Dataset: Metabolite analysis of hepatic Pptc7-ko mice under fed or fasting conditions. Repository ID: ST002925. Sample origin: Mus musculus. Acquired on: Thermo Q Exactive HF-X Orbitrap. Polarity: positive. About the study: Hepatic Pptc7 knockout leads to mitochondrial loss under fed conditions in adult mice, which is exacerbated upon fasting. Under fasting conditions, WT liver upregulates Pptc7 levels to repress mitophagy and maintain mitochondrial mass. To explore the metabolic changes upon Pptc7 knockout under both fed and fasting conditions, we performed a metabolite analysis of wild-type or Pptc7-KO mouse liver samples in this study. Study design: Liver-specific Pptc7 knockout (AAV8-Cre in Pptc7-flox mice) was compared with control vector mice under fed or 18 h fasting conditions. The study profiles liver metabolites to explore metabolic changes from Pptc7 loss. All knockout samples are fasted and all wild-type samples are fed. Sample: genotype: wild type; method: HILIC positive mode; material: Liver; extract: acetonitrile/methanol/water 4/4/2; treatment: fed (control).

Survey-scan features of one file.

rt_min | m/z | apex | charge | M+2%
21.97 | 460.2692 | 8.2e5 | 1 | -
21.97 | 351.0013 | 5.9e5 | 1 | -
21.97 | 256.2997 | 5.7e5 | 1 | -
21.97 | 377.2628 | 4.6e5 | - | -
21.97 | 74.0607 | 4.0e5 | - | -
21.97 | 767.4382 | 3.1e5 | 1 | 12
21.97 | 473.2647 | 2.9e5 | - | -
21.98 | 123.9409 | 6.0e5 | - | -
21.98 | 758.5689 | 3.5e5 | 1 | -
21.98 | 433.0045 | 2.8e5 | - | -
22.00 | 79.9903 | 5.6e5 | - | -
22.03 | 104.1074 | 2.3e6 | 1 | -
22.05 | 152.0220 | 2.8e5 | - | -
22.06 | 376.2593 | 2.2e6 | - | -
22.06 | 393.2857 | 1.5e6 | 1 | 4
22.06 | 136.0482 | 1.1e6 | 1 | -
22.07 | 665.4601 | 3.4e6 | - | -
22.07 | 709.5149 | 7.4e5 | - | -
22.07 | 271.9728 | 3.4e5 | - | -
22.07 | 300.9462 | 3.0e5 | - | -
22.07 | 279.0932 | 2.7e5 | - | -
22.11 | 102.0343 | 2.5e5 | - | -
22.12 | 202.9692 | 1.2e6 | - | -
22.12 | 607.3910 | 4.9e5 | - | -
22.12 | 682.4865 | 4.6e5 | - | -
22.12 | 218.9431 | 4.4e5 | - | -
22.13 | 512.5038 | 3.3e5 | 1 | -
22.13 | 287.9467 | 2.5e5 | - | -
22.14 | 702.4127 | 1.2e6 | - | -
22.14 | 666.4631 | 6.3e5 | 1 | -
22.15 | 540.5349 | 3.5e5 | 1 | -
22.18 | 136.0482 | 9.7e5 | - | -
22.19 | 146.0188 | 3.1e6 | 1 | -
22.20 | 189.9698 | 4.9e5 | - | -
22.21 | 414.2150 | 4.6e5 | - | -
22.22 | 703.4132 | 3.9e5 | 1 | -
22.22 | 205.9438 | 3.8e5 | - | -
22.23 | 701.4093 | 2.7e6 | - | -
22.23 | 726.4619 | 1.1e6 | 1 | 15
22.23 | 216.0665 | 4.5e5 | - | -
22.23 | 309.8696 | 3.8e5 | - | -
22.23 | 399.2448 | 3.3e5 | - | -
22.25 | 212.0950 | 3.8e5 | - | -
22.26 | 128.1071 | 2.9e5 | - | -
22.27 | 111.0920 | 6.8e5 | - | -
22.27 | 289.2565 | 4.6e5 | - | -
22.28 | 398.2412 | 1.5e6 | - | -
22.28 | 126.0221 | 7.5e5 | - | -
22.29 | 79.9903 | 2.5e6 | 1 | -
22.29 | 118.0865 | 1.1e6 | - | -
22.29 | 106.0461 | 4.8e5 | - | -
22.31 | 288.2531 | 2.7e6 | - | -
22.31 | 776.5122 | 9.4e5 | 1 | -
22.33 | 132.1020 | 2.8e5 | - | -
22.34 | 99.0558 | 6.0e5 | - | -
22.38 | 90.0555 | 3.9e5 | - | -
22.41 | 207.1240 | 3.5e5 | - | -
22.43 | 138.1277 | 2.5e6 | 1 | -
22.44 | 166.0974 | 4.9e5 | - | -
22.44 | 143.0815 | 3.7e5 | - | -
22.44 | 104.0710 | 3.0e5 | - | -
22.52 | 195.1227 | 2.5e5 | - | -
22.53 | 272.2582 | 3.0e5 | - | -
22.59 | 147.0764 | 6.3e5 | - | -
22.59 | 194.0845 | 4.8e5 | - | -
22.60 | 71.0610 | 3.5e5 | - | -
22.68 | 158.0964 | 2.6e5 | - | -
22.69 | 116.1072 | 3.2e5 | - | -
22.71 | 798.5079 | 9.3e5 | 1 | 17
22.71 | 694.4956 | 4.9e5 | - | -
22.74 | 122.0966 | 5.2e5 | 1 | -
22.77 | 437.1932 | 3.1e6 | 1 | 4
22.77 | 432.2378 | 2.4e6 | 1 | -
22.77 | 453.1671 | 1.4e6 | 1 | -
22.77 | 119.0857 | 5.7e5 | - | -
22.77 | 281.1381 | 3.3e5 | - | -
22.77 | 446.2536 | 3.2e5 | 1 | -
22.77 | 528.2706 | 2.8e5 | 1 | -
22.78 | 438.3788 | 3.2e5 | - | -
22.79 | 482.4051 | 3.7e5 | - | -
22.79 | 526.4312 | 3.2e5 | - | -
22.79 | 570.4575 | 2.8e5 | - | -
22.80 | 230.1399 | 4.0e5 | - | -
22.81 | 136.0482 | 8.1e5 | - | -
22.83 | 190.0198 | 3.3e5 | - | -
22.88 | 164.9673 | 3.6e5 | - | -
22.91 | 233.9708 | 5.4e5 | - | -
22.91 | 199.0011 | 3.6e5 | - | -
22.93 | 123.9409 | 2.3e6 | - | -
22.93 | 104.1074 | 1.3e6 | - | -
22.93 | 86.0970 | 1.1e6 | - | -
22.93 | 120.9664 | 1.1e6 | - | -
22.94 | 139.9146 | 1.6e6 | - | -
22.94 | 208.9183 | 9.6e5 | - | -
22.94 | 181.0283 | 8.0e5 | 1 | -
22.94 | 136.9402 | 6.5e5 | - | -
22.94 | 224.8922 | 4.1e5 | - | -
22.94 | 463.8510 | 3.2e5 | - | -
22.95 | 165.0509 | 4.9e5 | - | -
22.98 | 148.9934 | 3.3e6 | - | -
